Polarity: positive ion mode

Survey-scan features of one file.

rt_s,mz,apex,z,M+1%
799,142.987,3.2e1,-,-
800,114.957,2.8e1,-,-
800,613.475,2.7e1,-,-
800,281.044,2.3e1,-,-
800,640.274,4.2e1,-,-
800,133.976,3.2e1,-,-
800,658.284,2.4e1,-,-
801,354.268,8.9e1,-,-
801,615.398,3.6e1,-,-
801,108.906,3.4e1,-,-
801,614.468,2.6e1,-,-
801,658.297,2.5e1,-,-
801,733.570,2.3e1,-,-
802,689.295,3.3e1,-,-
802,633.406,4.5e1,-,-
802,156.989,2.7e1,-,-
803,655.269,5.2e1,-,-
803,616.411,3.3e1,-,-
803,657.287,5.8e1,-,-
803,617.413,3.5e1,-,-
804,640.285,4.1e1,-,-
804,140.993,8.2e1,-,-
805,354.266,8.3e1,-,-
805,633.411,4.9e1,1,56
805,244.887,2.5e1,-,-
806,261.218,3.2e1,-,-
806,733.548,2.7e1,-,-
806,111.118,2.5e1,-,-
806,658.288,2.4e1,-,-
807,639.274,8.6e1,-,-
807,391.277,2.7e1,-,-
807,309.196,2.5e1,-,-
808,673.286,3.5e1,-,-
808,392.267,3.5e1,-,-
808,335.255,2.7e1,-,-
808,138.977,1.0e2,-,-
808,655.274,6.1e1,-,-
808,599.404,3.9e1,-,-
809,657.279,5.3e1,-,-
809,616.400,3.8e1,-,-
